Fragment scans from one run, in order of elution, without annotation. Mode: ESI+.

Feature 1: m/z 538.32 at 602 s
major (30-100%): 113.060, 133.086, 195.102, 197.117, 239.128, 241.143, 299.061
moderate (5-30%): 149.045, 151.112, 167.055, 167.070, 177.091, 177.112, 179.107, 240.131, 300.062, 301.059, 344.976
minor (0-5%): 123.117, 149.096, 169.122, 359.029

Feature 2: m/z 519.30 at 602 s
major (30-100%): 133.086, 175.075, 201.091, 299.061
moderate (5-30%): 113.060, 149.045, 167.055, 167.070, 173.060, 174.063, 176.079, 177.112, 195.101, 202.095, 219.101, 239.128, 300.062, 301.059, 344.976, 503.284
minor (0-5%): 197.117, 220.105

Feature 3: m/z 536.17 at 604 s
major (30-100%): 113.060, 133.086, 195.102, 239.128, 299.061
moderate (5-30%): 149.045, 149.096, 167.055, 167.070, 177.091, 177.112, 223.063, 225.043, 239.095, 281.050, 300.062, 301.059, 344.976, 345.976, 359.028, 367.212, 415.036

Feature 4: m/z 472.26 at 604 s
major (30-100%): 173.060, 175.075
moderate (5-30%): 105.034, 106.052, 113.060, 133.086, 174.063, 201.091, 217.086, 219.101
minor (0-5%): 145.065, 167.070, 177.112, 189.091

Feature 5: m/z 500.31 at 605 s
major (30-100%): 113.060, 133.086, 173.060
moderate (5-30%): 105.034, 106.052, 114.063, 167.070, 174.063, 175.076, 177.113, 201.091, 217.086, 219.102
minor (0-5%): 131.070, 134.089, 139.075, 145.065, 157.086, 176.079

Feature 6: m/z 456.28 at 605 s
major (30-100%): 113.060, 173.060
moderate (5-30%): 105.034, 106.052, 114.063, 133.086, 167.070, 174.063, 175.075, 217.086, 219.102
minor (0-5%): 102.068, 103.076, 145.065, 157.086, 176.078, 177.112, 179.106, 189.090, 201.091

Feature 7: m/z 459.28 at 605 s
major (30-100%): 113.060, 133.086
moderate (5-30%): 105.034, 106.052, 114.063, 167.070, 169.086, 173.059, 175.075, 175.112, 176.078, 177.112, 203.107, 219.101, 221.116, 225.043, 225.112, 249.112, 251.091, 293.138, 311.148, 443.229

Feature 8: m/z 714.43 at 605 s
major (30-100%): 197.117, 239.128, 241.143
moderate (5-30%): 151.112, 179.106, 195.102, 240.131
minor (0-5%): 149.096, 169.122, 177.091, 177.112, 285.169

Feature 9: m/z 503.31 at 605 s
major (30-100%): 113.060, 133.086
moderate (5-30%): 105.034, 106.052, 114.063, 131.070, 134.089, 161.060, 167.070, 169.086, 173.060, 175.075, 177.113, 201.091, 203.107, 205.085, 219.102, 225.111, 251.091, 253.107, 293.138, 487.252

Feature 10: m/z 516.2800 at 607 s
major (30-100%): 173.060, 175.075, 201.091
moderate (5-30%): 113.060, 133.086, 167.070, 174.063, 177.113, 217.086, 219.102
minor (0-5%): 129.070, 145.065, 157.065, 189.091, 218.089, 251.092, 501.270

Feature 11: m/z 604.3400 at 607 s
major (30-100%): 173.060, 175.075
moderate (5-30%): 133.086, 174.063, 177.112, 201.091, 217.086, 219.102, 239.127, 367.211
minor (0-5%): 145.065, 167.070, 189.091, 218.089, 277.180, 303.122, 307.153, 351.179, 589.322

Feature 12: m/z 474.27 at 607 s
major (30-100%): 133.086, 173.060, 175.075
moderate (5-30%): 105.034, 106.052, 113.060, 167.070, 174.063, 176.079, 177.113, 201.091, 217.086, 219.102
minor (0-5%): 145.065, 189.091, 218.089, 459.258

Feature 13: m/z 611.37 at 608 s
major (30-100%): 197.117, 239.128, 241.143
moderate (5-30%): 133.086, 151.112, 169.122, 179.107, 195.102, 198.121, 239.095, 240.131, 242.147, 285.009, 299.062, 355.070, 356.070
minor (0-5%): 177.112, 180.110, 225.112, 286.010, 357.068, 609.289

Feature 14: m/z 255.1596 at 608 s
major (30-100%): 209.154, 255.159
moderate (5-30%): 57.071, 69.071, 89.060, 95.086, 98.985, 109.102, 121.101, 123.117, 133.086, 149.132, 153.091, 163.148, 165.164, 167.107, 173.133, 191.143, 210.157, 237.148
minor (0-5%): 83.086, 107.086

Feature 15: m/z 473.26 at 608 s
major (30-100%): 173.060, 175.076
moderate (5-30%): 105.034, 113.060, 133.086, 174.063, 201.091, 217.086, 219.102
minor (0-5%): 106.052, 145.065, 167.070, 176.079, 177.112, 218.089

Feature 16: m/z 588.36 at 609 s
major (30-100%): 133.086, 173.060, 175.076, 219.102
moderate (5-30%): 131.070, 134.089, 145.065, 157.086, 167.071, 174.063, 176.079, 177.113, 189.091, 197.096, 197.117, 199.096, 201.091, 217.086, 239.128, 241.144, 242.147, 279.160

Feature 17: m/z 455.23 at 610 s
major (30-100%): 113.060, 133.086, 173.060
moderate (5-30%): 105.034, 106.052, 114.063, 167.071, 174.063, 175.076, 177.112, 217.086
minor (0-5%): 103.039, 145.065, 179.106, 219.102

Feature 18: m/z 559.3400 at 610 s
major (30-100%): 173.060
moderate (5-30%): 133.086, 167.070, 174.063, 217.086
minor (0-5%): 145.065, 177.112, 189.091, 218.090, 367.213

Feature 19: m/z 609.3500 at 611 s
major (30-100%): 133.086, 197.117, 239.128, 241.143
moderate (5-30%): 149.096, 151.112, 175.076, 176.079, 177.091, 177.113, 179.107, 195.102, 239.095, 240.131, 285.009, 299.062, 309.169, 353.196, 355.070, 356.070, 418.995, 591.337

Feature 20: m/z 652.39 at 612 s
major (30-100%): 175.076, 219.102, 239.128
moderate (5-30%): 149.096, 176.079, 177.091, 177.112, 179.106, 195.102, 197.117, 201.091, 219.136, 225.112, 240.131, 241.107, 241.143, 243.121, 263.164, 281.175, 309.168, 353.196, 635.364

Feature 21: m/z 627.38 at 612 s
major (30-100%): 197.117, 239.128, 241.143
moderate (5-30%): 133.086, 151.112, 179.107, 195.102, 198.121, 240.131, 242.147
minor (0-5%): 149.096, 169.122, 177.091, 177.112, 180.110, 195.138, 285.169, 327.179

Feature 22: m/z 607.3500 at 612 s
major (30-100%): 133.086, 175.075, 219.102, 239.128
moderate (5-30%): 173.060, 174.063, 176.079, 177.091, 177.112, 179.106, 195.102, 197.117, 201.091, 219.135, 241.143, 263.163, 281.174, 309.168, 353.196, 367.212, 589.324, 591.338

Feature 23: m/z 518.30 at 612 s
major (30-100%): 133.086, 173.060, 175.075, 201.091
moderate (5-30%): 113.060, 167.070, 174.063, 176.079, 177.112, 202.094, 217.086, 219.102, 299.061, 300.062, 344.977
minor (0-5%): 145.065, 149.045, 167.055, 218.089, 359.027, 501.270, 503.283

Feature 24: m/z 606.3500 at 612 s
major (30-100%): 133.086, 173.060, 175.075, 219.102
moderate (5-30%): 174.063, 176.079, 177.112, 197.117, 201.091, 217.086, 218.089, 220.105, 239.127, 241.144, 281.173, 309.169, 351.179, 353.195, 367.211, 589.319, 591.336
minor (0-5%): 179.106

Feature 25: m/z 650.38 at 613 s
major (30-100%): 173.060, 175.075, 219.101, 367.212
moderate (5-30%): 145.064, 174.063, 176.079, 177.112, 189.091, 197.117, 201.091, 217.086, 219.137, 220.105, 235.133, 239.128, 241.143, 263.164, 277.179, 351.180, 353.196, 635.367

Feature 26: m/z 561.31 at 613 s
major (30-100%): 173.060, 175.075
moderate (5-30%): 133.086, 167.070, 174.063, 176.079, 177.112, 201.091, 217.086, 219.102, 545.295
minor (0-5%): 134.090, 145.065, 189.091, 202.094, 218.089, 220.105, 239.128, 351.179, 367.211

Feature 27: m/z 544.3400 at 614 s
major (30-100%): 113.060, 133.086, 173.060, 175.075
moderate (5-30%): 114.063, 167.070, 174.063, 176.079, 177.113, 201.091, 217.086, 219.101
minor (0-5%): 121.065, 131.070, 134.090, 145.065, 157.086, 189.091, 197.117, 239.127, 241.124, 279.158

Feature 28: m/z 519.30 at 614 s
major (30-100%): 133.086, 173.060, 175.075, 201.091, 299.062
moderate (5-30%): 113.060, 149.045, 167.056, 167.070, 174.063, 176.079, 177.113, 195.102, 219.102, 220.104, 239.127, 300.062, 344.976, 503.285
minor (0-5%): 177.091, 202.094, 218.089

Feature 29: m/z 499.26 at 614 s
major (30-100%): 113.060, 133.086, 173.060
moderate (5-30%): 105.034, 106.052, 167.070, 174.063, 175.075, 177.113, 217.086, 219.101
minor (0-5%): 114.063, 121.065, 134.089, 145.065, 157.086, 165.073, 189.090, 197.117, 201.091, 225.112, 253.108

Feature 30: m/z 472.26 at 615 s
major (30-100%): 173.060
moderate (5-30%): 105.034, 133.086, 174.063, 175.076, 217.086
minor (0-5%): 113.060, 219.102

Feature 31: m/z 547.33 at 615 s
major (30-100%): 133.086, 175.076
moderate (5-30%): 114.063, 134.090, 167.070, 169.086, 173.060, 176.079, 177.113, 201.091, 203.107, 205.086, 219.101, 225.112, 239.127, 249.112, 251.090, 265.144, 293.138, 367.212, 531.281, 545.293

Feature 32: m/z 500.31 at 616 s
major (30-100%): 113.060, 133.086, 173.060, 175.076
moderate (5-30%): 105.034, 106.052, 114.063, 167.070, 174.063, 177.113, 217.086, 219.102
minor (0-5%): 121.065, 134.090, 145.065, 157.086, 176.078, 189.090, 201.091, 218.089

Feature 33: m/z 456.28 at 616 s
major (30-100%): 113.060, 173.060
moderate (5-30%): 105.034, 133.086, 174.063, 175.076, 217.086
minor (0-5%): 106.052, 114.063, 145.065, 167.070, 177.113, 189.091, 219.102

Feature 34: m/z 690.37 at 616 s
major (30-100%): 173.060, 275.127, 303.122
moderate (5-30%): 153.091, 169.101, 177.112, 189.091, 211.148, 217.086, 231.102, 241.086, 253.107, 255.138, 257.081, 257.117, 276.131, 285.111, 301.107, 304.126, 347.111, 347.149, 348.153

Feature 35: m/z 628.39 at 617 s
major (30-100%): 197.117, 241.143
moderate (5-30%): 133.086, 151.112, 179.107, 195.102, 198.121, 239.128, 240.131, 242.147
minor (0-5%): 149.097, 167.071, 169.122, 173.060, 177.090, 177.113, 180.110, 199.097, 281.175, 285.168, 327.181

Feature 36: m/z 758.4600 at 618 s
major (30-100%): 197.117, 241.143
moderate (5-30%): 179.107, 195.102, 239.127
minor (0-5%): 169.122, 177.091, 177.112, 240.131, 285.170, 299.060

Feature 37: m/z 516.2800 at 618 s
major (30-100%): 173.060
moderate (5-30%): 113.060, 133.086, 174.063, 175.075, 201.091, 217.086, 219.102
minor (0-5%): 145.065, 167.070, 177.112, 189.091, 218.089

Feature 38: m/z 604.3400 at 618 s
major (30-100%): 173.060, 175.075
moderate (5-30%): 133.086, 167.070, 174.063, 177.112, 201.091, 217.086, 219.102, 351.179, 367.211
minor (0-5%): 145.065, 189.091, 218.089, 239.127, 277.179, 307.154, 589.322

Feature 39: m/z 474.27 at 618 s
major (30-100%): 173.060
moderate (5-30%): 105.034, 113.060, 133.086, 174.063, 175.076, 217.086
minor (0-5%): 106.052, 145.065, 176.079, 177.112, 189.091, 218.089, 219.102

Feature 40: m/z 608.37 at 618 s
major (30-100%): 133.086, 175.076, 219.102, 239.127, 353.196, 355.069
moderate (5-30%): 176.079, 177.113, 195.101, 197.117, 201.091, 219.138, 220.104, 239.095, 241.144, 263.163, 281.174, 285.010, 299.062, 309.169, 351.180, 591.335

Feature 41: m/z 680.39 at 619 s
major (30-100%): 177.112, 223.096, 225.112, 227.091, 251.091, 293.139
moderate (5-30%): 163.075, 167.070, 173.060, 175.112, 179.107, 197.117, 203.107, 239.127, 241.143, 249.111, 253.107, 265.144, 267.123, 353.196, 399.202, 678.376

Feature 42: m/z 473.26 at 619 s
major (30-100%): 173.060
moderate (5-30%): 105.034, 133.086, 174.063, 175.075, 217.086
minor (0-5%): 113.060, 189.091, 218.089, 219.102

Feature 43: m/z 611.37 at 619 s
major (30-100%): 133.086, 179.107, 197.117, 239.127, 241.143
moderate (5-30%): 151.112, 169.122, 177.112, 195.102, 198.121, 225.111, 239.095, 240.131, 242.147, 243.122, 285.009, 286.010, 299.062, 355.070, 356.070, 357.068, 609.288

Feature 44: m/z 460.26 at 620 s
major (30-100%): 113.060, 133.086, 359.028
moderate (5-30%): 105.034, 106.052, 149.045, 167.055, 167.070, 169.086, 177.112, 203.107, 225.042, 225.111, 249.112, 251.091, 253.107, 265.143, 293.138, 311.149, 341.017, 443.227, 444.231

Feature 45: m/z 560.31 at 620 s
major (30-100%): 173.060, 175.075, 201.091
moderate (5-30%): 133.086, 174.063, 217.086, 219.102
minor (0-5%): 145.065, 157.065, 167.070, 177.112, 189.091, 218.089, 351.180, 367.212, 545.297

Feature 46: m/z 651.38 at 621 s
major (30-100%): 175.075, 219.102, 239.128, 353.195
moderate (5-30%): 173.060, 174.063, 176.079, 177.093, 177.112, 179.107, 195.101, 197.117, 201.091, 219.136, 241.106, 241.144, 263.163, 281.174, 291.159, 309.169, 367.212, 635.363

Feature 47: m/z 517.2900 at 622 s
major (30-100%): 173.060
moderate (5-30%): 133.086, 174.063, 175.075, 217.086, 219.102
minor (0-5%): 113.060, 145.065, 176.079, 177.113, 189.091, 201.091, 218.089, 299.061

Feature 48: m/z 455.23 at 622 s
major (30-100%): 113.060, 133.086, 173.060
moderate (5-30%): 105.034, 167.070, 174.063, 175.076, 177.113, 189.091, 195.102, 217.086, 219.102
minor (0-5%): 106.052, 114.063, 121.101, 145.065, 149.096, 177.090, 179.107, 197.117, 218.089, 239.128

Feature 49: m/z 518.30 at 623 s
major (30-100%): 173.060
moderate (5-30%): 113.060, 133.086, 174.063, 175.076, 217.086, 219.102, 299.061
minor (0-5%): 145.065, 167.070, 176.079, 177.113, 189.091, 201.091, 218.089, 344.976

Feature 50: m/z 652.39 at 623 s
major (30-100%): 175.076, 219.102, 239.128, 241.143, 353.196
moderate (5-30%): 173.060, 176.079, 177.091, 177.112, 179.106, 195.102, 197.117, 201.091, 219.136, 241.107, 263.164, 281.175, 291.158, 309.169, 351.179, 354.198, 635.365

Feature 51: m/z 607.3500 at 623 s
major (30-100%): 133.086, 175.075, 201.091, 219.102
moderate (5-30%): 167.070, 173.060, 174.063, 176.079, 177.112, 195.102, 197.117, 217.086, 219.135, 239.127, 241.143, 281.174, 309.169, 351.181, 353.195, 367.212, 589.324, 591.338

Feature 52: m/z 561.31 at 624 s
major (30-100%): 173.060, 175.075
moderate (5-30%): 133.086, 174.063, 176.079, 201.091, 217.086, 219.102
minor (0-5%): 145.065, 167.070, 177.112, 189.091, 202.094, 218.089, 220.105, 277.180, 367.212, 545.296

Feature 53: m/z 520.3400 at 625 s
major (30-100%): 113.060, 133.086, 175.076, 219.102, 299.061
moderate (5-30%): 134.089, 149.045, 167.055, 167.070, 173.060, 174.063, 176.079, 177.113, 195.101, 201.091, 220.105, 239.127, 300.063, 344.976, 503.284
minor (0-5%): 225.112, 301.059

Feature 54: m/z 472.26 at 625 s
major (30-100%): 173.060, 175.075
moderate (5-30%): 105.034, 113.060, 133.086, 174.063, 217.086, 219.101
minor (0-5%): 145.065, 167.070, 177.112, 189.091, 201.091, 218.089, 251.091

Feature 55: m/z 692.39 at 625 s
major (30-100%): 173.060, 175.075, 217.086
moderate (5-30%): 145.065, 174.063, 177.112, 189.091, 201.091, 219.102, 239.127, 277.179, 303.122, 351.180, 367.211
minor (0-5%): 169.101, 197.096, 218.089, 249.185, 259.133, 275.128, 323.184, 437.215

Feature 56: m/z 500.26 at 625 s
major (30-100%): 173.060
moderate (5-30%): 105.034, 113.060, 133.086, 174.063, 175.076, 217.086
minor (0-5%): 145.065, 177.113, 189.091, 219.102

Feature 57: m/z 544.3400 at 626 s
major (30-100%): 113.060, 133.086, 173.060, 175.076
moderate (5-30%): 167.070, 174.063, 177.113, 201.091, 217.086, 219.102
minor (0-5%): 114.063, 121.065, 131.070, 134.089, 145.065, 153.091, 176.079, 189.090, 217.121, 218.089, 239.127

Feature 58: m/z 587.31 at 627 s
major (30-100%): 133.086, 173.060, 175.075
moderate (5-30%): 145.065, 167.070, 174.063, 177.113, 189.091, 197.117, 201.091, 217.086, 219.101, 241.143, 242.147
minor (0-5%): 134.089, 179.106, 198.121, 218.089, 239.127, 351.179, 367.212, 587.309

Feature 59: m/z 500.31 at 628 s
major (30-100%): 173.060
moderate (5-30%): 105.034, 113.060, 133.086, 145.065, 174.063, 175.076, 217.086
minor (0-5%): 189.091, 218.089, 219.101

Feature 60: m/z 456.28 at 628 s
major (30-100%): 113.060, 133.086, 173.060
moderate (5-30%): 105.034, 114.063, 151.112, 174.063, 175.075, 177.113, 179.107, 197.117, 217.086, 219.102
minor (0-5%): 103.039, 106.052, 123.117, 134.089, 167.070, 176.079, 189.091, 239.128, 367.212

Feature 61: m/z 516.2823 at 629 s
major (30-100%): 173.060
moderate (5-30%): 89.060, 105.034, 133.086, 174.063, 175.076, 217.086
minor (0-5%): 113.060, 145.065, 189.091, 218.089, 219.102

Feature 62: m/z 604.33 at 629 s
major (30-100%): 173.060, 175.075
moderate (5-30%): 133.086, 174.063, 201.091, 217.086, 219.102, 367.212
minor (0-5%): 145.065, 177.112, 189.091, 218.090, 239.127, 277.179, 307.154, 351.180, 589.323

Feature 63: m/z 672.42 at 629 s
major (30-100%): 197.117, 239.128, 241.143
moderate (5-30%): 151.112, 177.091, 177.112, 179.107, 195.101, 198.120, 240.131, 242.147
minor (0-5%): 149.096, 169.122, 173.060, 180.110, 209.154, 219.138, 227.200, 281.175, 285.169, 327.179, 371.206

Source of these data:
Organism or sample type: Theonella swinhoei
Acquired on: Q Exactive
Preparation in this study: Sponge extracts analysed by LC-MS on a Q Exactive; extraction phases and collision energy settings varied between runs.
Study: Theonella swinhoei (white chemotype)
Repository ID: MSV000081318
